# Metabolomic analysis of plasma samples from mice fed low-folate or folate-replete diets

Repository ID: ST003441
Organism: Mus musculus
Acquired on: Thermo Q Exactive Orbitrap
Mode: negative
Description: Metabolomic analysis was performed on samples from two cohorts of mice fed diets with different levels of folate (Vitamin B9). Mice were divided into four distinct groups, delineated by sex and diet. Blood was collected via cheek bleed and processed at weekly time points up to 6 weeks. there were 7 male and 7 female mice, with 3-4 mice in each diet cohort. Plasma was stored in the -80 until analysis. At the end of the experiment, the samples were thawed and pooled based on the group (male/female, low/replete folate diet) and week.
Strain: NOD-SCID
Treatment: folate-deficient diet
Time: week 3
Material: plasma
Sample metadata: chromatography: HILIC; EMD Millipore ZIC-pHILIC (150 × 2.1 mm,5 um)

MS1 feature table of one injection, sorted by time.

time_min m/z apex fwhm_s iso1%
12.03 313.005 2.5e5 13 -
12.03 244.953 1.5e5 8 -
12.03 322.931 1.4e5 10 -
12.03 236.024 1.1e5 10 -
12.03 226.942 1.1e5 8 -
12.03 156.937 5.5e4 10 -
12.03 328.926 4.4e4 31 -
12.03 400.908 4.1e4 7 -
12.03 409.100 4.0e4 12 -
12.05 305.070 3.0e5 11 22
12.05 614.152 1.6e5 11 22
12.05 390.982 1.2e5 16 -
12.05 677.096 4.9e4 10 -
12.05 236.106 4.6e4 64 -
12.07 308.073 2.5e5 11 20
12.07 633.131 2.3e5 11 22
12.07 639.138 1.7e5 12 20
12.07 655.112 1.0e5 11 29
12.07 209.031 9.8e4 15 -
12.07 162.961 8.6e4 40 -
12.07 189.041 5.0e4 19 -
12.07 180.959 4.8e4 40 -
12.07 753.090 4.1e4 10 -
12.09 661.120 8.2e4 11 -
12.09 276.932 6.9e4 45 -
12.09 335.903 4.7e4 25 -
12.09 259.013 4.5e4 24 -
12.09 306.571 4.1e4 11 -
12.11 194.906 1.4e5 67 -
12.11 282.008 7.2e4 18 -
12.15 198.955 2.2e5 55 -
12.15 262.954 2.1e5 10 -
12.15 554.126 1.3e5 11 20
12.15 290.947 9.0e4 10 -
12.15 418.909 7.2e4 10 -
12.15 426.894 4.3e4 8 -
12.17 366.928 4.1e5 10 20
12.17 287.954 3.6e5 10 -
12.17 340.932 3.4e5 8 14
12.17 270.940 2.3e5 10 -
12.17 289.950 1.5e5 10 24
12.17 348.917 1.5e5 10 25
12.17 209.977 1.2e5 10 -
12.17 365.932 1.0e5 8 -
12.17 269.943 6.8e4 10 -
12.17 134.973 5.7e4 40 -
12.17 197.958 5.4e4 39 -
12.17 110.970 4.4e4 6 -
12.19 336.899 1.8e5 53 22
12.19 444.905 1.1e5 10 32
12.19 140.979 4.6e4 38 -
12.19 192.962 4.3e4 7 -
12.21 247.058 6.4e4 6 -
12.21 373.040 5.1e4 5 -
12.21 138.988 5.0e4 10 -
12.21 198.992 4.8e4 16 -
12.21 229.047 4.8e4 5 -
12.21 217.036 4.4e4 6 -
12.23 270.926 3.1e5 5 -
12.23 238.901 7.1e4 5 -
12.23 229.003 6.8e4 8 -
12.23 236.912 6.5e4 6 -
12.23 200.987 5.2e4 17 -
12.23 228.922 5.1e4 7 -
12.23 224.907 5.1e4 6 -
12.25 330.893 2.7e5 5 -
12.25 254.912 1.6e5 6 -
12.25 216.919 1.5e5 6 -
12.25 158.935 1.5e5 7 -
12.25 253.915 1.4e5 7 -
12.25 449.025 1.1e5 4 -
12.25 260.874 9.7e4 5 -
12.25 336.869 8.8e4 5 -
12.25 374.900 8.4e4 5 -
12.25 356.890 7.6e4 8 -
12.25 241.003 4.1e4 5 -
12.27 218.945 2.0e5 6 -
12.27 238.892 1.7e5 7 -
12.27 176.934 1.6e5 12 -
12.27 134.916 9.0e4 15 -
12.27 358.841 7.5e4 5 -
12.27 152.918 6.4e4 20 -
12.27 296.923 6.0e4 5 -
12.27 278.912 5.9e4 15 -
12.27 217.948 5.2e4 5 -
12.27 474.779 4.6e4 12 -
12.27 848.606 4.6e4 89 -
12.27 336.847 3.9e4 7 -
12.29 456.809 3.1e5 13 -
12.29 194.918 1.7e5 8 -
12.29 576.759 7.8e4 13 -
12.29 427.998 7.4e4 16 -
12.31 194.914 6.2e4 7 -
12.31 178.913 5.0e4 8 -
12.31 196.886 4.4e4 12 -
12.33 218.906 3.9e5 13 -
12.33 97.960 3.3e5 11 -
12.33 115.077 3.1e5 84 -
12.33 232.884 2.7e5 13 -
12.33 308.049 2.2e5 19 -
12.33 352.834 1.5e5 12 -
12.33 175.937 1.4e5 12 -
12.33 472.783 1.0e5 11 -
12.33 114.936 9.0e4 57 -
12.33 238.880 9.0e4 13 -
12.33 156.927 9.0e4 11 -
12.33 280.891 7.7e4 9 -
12.33 414.821 5.6e4 6 -
12.33 182.965 5.2e4 399 -
12.33 198.928 4.4e4 12 -
12.35 254.895 3.7e5 9 -
12.35 330.843 2.5e5 11 -
12.35 292.895 1.4e5 8 -
12.35 254.904 1.4e5 12 -
12.35 316.862 1.3e5 12 -
12.35 276.877 1.3e5 9 -
12.35 136.940 8.6e4 18 -
12.35 198.920 8.3e4 9 -
12.35 218.914 8.0e4 13 -
12.35 436.812 7.6e4 11 -
12.35 554.765 5.4e4 11 -
12.35 256.891 5.3e4 8 -
12.35 525.965 4.9e4 7 -
12.35 316.872 4.0e4 9 -
12.35 120.938 4.0e4 16 -
12.37 80.965 2.6e5 70 -
12.37 314.877 2.5e5 11 -
12.37 125.900 1.4e5 15 -
12.37 79.957 1.1e5 11 -
12.37 294.887 1.0e5 13 -
12.37 396.826 9.1e4 9 -
12.37 259.840 5.6e4 8 -
12.37 237.884 4.2e4 9 -
12.39 123.902 3.9e5 47 -
12.39 105.936 1.5e5 228 -
12.39 406.016 1.2e5 12 -
12.39 434.827 9.8e4 9 -
12.39 450.790 9.6e4 11 -
12.39 374.854 5.9e4 12 -
12.39 196.920 5.3e4 5 -
12.39 412.843 5.0e4 11 -
12.39 382.830 4.1e4 7 -
12.39 358.956 3.9e4 12 -
12.41 121.030 3.4e5 94 -
12.41 138.971 2.7e5 12 -
12.41 216.898 7.0e4 15 -
12.41 547.947 4.3e4 14 -
12.43 434.814 2.2e5 12 -
12.43 296.974 1.5e5 8 -
12.43 218.945 1.2e5 8 -
12.43 217.909 7.7e4 13 -
12.43 458.804 6.5e4 12 -
12.43 353.900 5.2e4 7 -
12.45 390.037 1.9e5 7 -
12.45 312.934 1.5e5 7 -
12.45 206.946 1.0e5 7 -
12.45 414.837 5.7e4 5 -
12.47 238.892 1.1e5 7 -
12.47 408.924 9.9e4 6 -
12.47 430.919 8.0e4 9 -
12.47 430.906 5.7e4 6 -
12.49 212.990 4.7e5 12 9
12.49 310.970 4.4e5 9 -
12.49 231.000 3.5e5 11 10
12.49 310.957 8.6e4 12 -
12.49 107.934 8.5e4 234 -
12.49 176.029 4.1e4 16 -
12.51 147.030 3.0e5 13 -
12.51 126.989 1.9e5 12 -
12.51 449.952 1.6e5 7 -
12.51 432.938 1.4e5 6 -
12.51 217.017 1.4e5 9 -
12.51 332.951 1.1e5 11 -
12.51 405.017 8.3e4 7 -
12.51 194.869 7.5e4 167 -
12.51 169.000 6.4e4 9 -
12.51 216.020 4.7e4 5 -
12.51 130.999 4.3e4 21 -
12.53 405.030 1.4e5 7 -
12.53 125.900 1.2e5 6 -
12.53 252.982 9.4e4 21 -
12.53 528.926 6.9e4 7 -
12.53 332.939 6.1e4 14 -
12.53 260.874 5.8e4 18 -
12.53 100.041 5.1e4 7 -
12.53 246.978 4.7e4 13 -
12.53 174.909 4.3e4 14 -
12.55 131.083 4.3e5 6 -
12.55 189.125 2.6e5 16 -
12.55 213.002 2.1e5 13 -
12.55 190.950 1.7e5 16 -
12.55 310.979 6.8e4 11 -
12.55 169.124 4.9e4 32 -
12.55 354.933 4.7e4 7 -
12.55 169.012 4.1e4 7 -
12.56 234.984 1.3e5 24 -
12.56 191.006 9.9e4 9 -
12.56 332.961 6.9e4 16 -
12.56 196.867 6.5e4 126 -
12.56 211.107 6.1e4 14 -
12.56 250.987 5.6e4 15 -
12.56 251.032 5.1e4 14 -
12.56 228.976 4.9e4 14 -
12.56 92.022 4.4e4 108 -
12.58 175.025 4.5e5 16 -
12.58 216.919 9.8e4 20 -
12.58 190.989 5.0e4 13 -
12.58 288.919 4.2e4 20 -
12.60 205.036 1.4e5 11 -
12.60 157.015 9.3e4 11 -
12.62 125.900 1.5e5 9 -
12.62 273.014 4.6e4 14 -
12.64 126.989 7.9e4 8 -
12.64 236.912 5.5e4 22 -
12.64 136.863 5.4e4 7 -
12.64 159.067 3.8e4 140 -
12.66 143.108 3.7e5 19 -
12.66 147.030 2.1e5 21 -
12.66 158.935 1.2e5 22 -
12.66 270.926 5.9e4 9 -
12.66 251.042 4.7e4 20 -
12.66 141.092 4.3e4 11 -
12.68 216.982 1.0e5 13 -
12.68 285.155 8.8e4 13 -
12.68 295.997 6.9e4 18 -
12.70 78.959 1.4e5 7 -
12.70 191.089 1.0e5 22 -
12.70 238.902 5.6e4 21 -
12.72 76.970 5.0e5 35 -
12.72 305.049 1.2e5 20 -
12.72 224.907 4.7e4 20 -
12.72 312.892 4.5e4 41 -
12.72 502.929 3.9e4 13 -
12.74 85.030 1.9e5 7 -
12.74 118.952 5.9e4 56 -
12.76 132.868 1.6e5 30 -
12.76 153.067 4.4e4 34 -
12.78 335.903 5.2e4 48 -
12.80 174.947 2.1e5 46 -
12.80 125.900 1.2e5 10 -
12.82 190.952 6.4e4 13 -
12.84 258.922 2.4e5 281 -
12.84 96.978 1.9e5 435 -
12.84 154.999 1.4e5 12 -
12.86 191.013 1.7e5 8 -
12.86 117.020 1.3e5 19 -
12.88 259.921 4.8e4 259 -
12.90 159.114 1.2e5 18 -
12.90 314.887 5.4e4 53 -
12.92 336.899 1.8e5 53 29
12.92 308.058 6.4e4 67 -
12.96 234.914 9.5e4 40 -
12.98 123.902 3.5e5 35 -
12.98 174.955 1.9e5 40 -
12.98 125.900 1.5e5 31 -
12.98 194.906 1.3e5 31 -
12.98 233.925 1.1e5 31 -
12.98 252.925 7.2e4 35 -
12.98 265.149 4.0e4 41 -
13.00 121.030 3.1e5 27 -
13.00 173.958 2.7e5 48 -
13.00 156.944 1.1e5 46 -
13.00 154.966 7.9e4 13 -
13.00 234.922 7.3e4 29 -
13.00 156.955 5.5e4 40 -
13.00 396.866 5.2e4 43 -
13.00 134.961 4.5e4 42 -
13.02 194.940 1.0e5 52 -
13.02 257.925 6.4e4 273 -
13.04 292.892 2.6e5 31 -
13.04 170.997 2.4e5 35 -
13.04 239.141 8.1e4 315 -
13.04 286.913 6.2e4 22 -
13.06 139.007 2.1e5 34 -
13.06 154.063 9.0e4 43 -
13.06 165.092 7.2e4 81 -
13.08 310.903 1.4e5 31 -
13.08 208.935 1.1e5 28 -
13.08 280.904 7.1e4 52 -
13.08 210.932 5.1e4 26 -
13.08 293.892 4.9e4 25 -
13.10 91.022 4.1e5 7 -
13.10 206.047 7.6e4 89 -
13.10 370.870 6.3e4 27 -
13.10 224.916 6.3e4 43 -
13.10 222.916 5.7e4 37 -
13.14 162.961 1.7e5 48 -
13.14 228.932 1.2e5 42 -
13.14 180.959 7.1e4 40 -
13.14 467.142 3.9e4 19 -
13.16 134.973 9.9e4 47 -
13.16 188.940 9.7e4 45 -
13.16 204.914 7.7e4 47 -
13.16 140.966 4.9e4 37 -
13.18 158.945 5.6e4 52 -
13.20 155.947 1.4e5 40 -
13.20 206.950 5.2e4 42 -
13.20 176.942 4.3e4 36 -
13.22 320.896 6.3e4 46 22
13.30 358.881 7.3e4 42 -
13.30 244.906 4.5e4 40 -
13.30 246.930 4.1e4 36 -
13.32 312.012 4.1e4 29 -
13.38 238.871 5.8e4 27 -
13.40 240.871 8.0e4 18 -
13.40 389.038 6.4e4 12 -
13.40 237.872 5.2e4 17 -
13.42 386.034 2.5e5 13 12
13.44 234.873 4.3e4 56 -
13.44 408.016 4.2e4 13 -
13.46 91.022 5.0e5 60 -
13.46 285.039 4.2e4 31 -
13.48 287.040 7.3e4 31 -
13.50 243.082 6.3e4 31 -
13.50 238.128 5.3e4 185 -
13.50 145.092 4.1e4 12 -
13.52 121.030 3.2e5 31 -
13.52 334.143 5.1e4 24 -
13.52 397.042 4.5e4 37 -
13.54 229.081 6.1e4 23 -
13.56 185.091 4.0e5 23 -
13.56 265.058 2.9e5 24 -
13.56 353.179 1.3e5 17 -
13.56 219.067 7.1e4 25 -
13.56 267.037 3.9e4 28 -
13.58 203.089 1.4e5 28 10
13.58 331.185 1.0e5 17 25
13.58 181.060 8.6e4 23 -
13.58 419.151 8.4e4 22 -
13.58 433.146 6.5e4 18 -
13.58 356.187 6.5e4 34 -
13.58 141.067 4.4e4 37 -
13.58 329.161 4.1e4 28 -
13.60 291.056 1.3e5 31 -
13.60 269.074 6.8e4 25 -
13.60 371.177 6.0e4 17 22
13.64 427.010 5.0e4 26 -
13.64 459.144 4.4e4 24 -
13.66 153.113 4.6e5 19 -
13.66 251.063 8.4e4 24 -
13.66 146.096 5.8e4 19 -
13.66 321.061 5.6e4 33 -
13.66 327.079 5.6e4 25 -
13.70 321.201 1.2e5 26 -
13.72 293.177 3.5e5 302 21
13.72 236.106 6.1e4 258 -
13.72 221.155 4.6e4 243 -
13.72 307.030 4.3e4 29 -
13.77 357.028 5.5e4 33 -
13.81 309.054 4.5e4 33 -
13.85 320.896 4.7e4 20 -
13.85 206.950 4.3e4 22 -
13.93 76.970 4.5e5 304 -
13.97 165.093 7.2e4 225 -
14.01 341.193 3.0e5 17 11
14.01 125.900 1.1e5 72 -
14.01 279.069 5.9e4 28 -
14.03 140.072 3.9e4 215 -
14.05 237.125 3.7e5 261 -
14.05 138.094 3.0e5 7 -
14.07 315.046 4.4e4 30 -
14.07 173.046 3.9e4 35 -
14.09 235.079 2.7e5 30 9
14.09 115.077 2.4e5 56 -
14.09 391.181 1.5e5 20 14
14.09 301.051 1.2e5 32 -
14.09 565.295 8.5e4 13 -
14.09 355.056 4.2e4 23 -
14.11 347.217 2.0e5 14 10
14.11 293.064 1.5e5 28 -
14.13 271.082 5.1e4 22 -
14.13 695.444 4.2e4 11 -
14.15 521.329 1.9e5 13 22
14.15 357.225 6.6e4 14 -
14.15 362.149 5.8e4 29 -
14.15 401.189 5.7e4 17 -
14.15 385.174 5.0e4 16 -
14.17 138.094 4.6e5 16 -
14.17 379.207 3.6e5 16 7
14.17 156.078 3.0e5 19 -
14.17 174.102 1.4e5 18 -
14.17 531.337 1.1e5 12 17
14.17 211.061 9.7e4 25 -
14.17 187.071 9.2e4 23 -
14.17 182.110 8.6e4 20 -
14.17 229.062 6.2e4 24 -
14.17 253.077 6.1e4 30 -
14.17 485.027 4.2e4 22 -
14.17 455.016 3.9e4 29 -
14.19 121.030 3.0e5 25 -
14.19 80.965 2.1e5 55 -
14.19 384.193 1.4e5 23 16
14.19 238.109 9.3e4 293 -
14.19 213.085 7.7e4 24 -
14.19 114.936 5.4e4 11 -
14.19 165.089 5.1e4 14 -
14.19 347.071 4.9e4 19 -
14.19 413.163 4.7e4 22 -
14.19 575.303 4.2e4 13 -
14.19 194.034 4.1e4 28 -
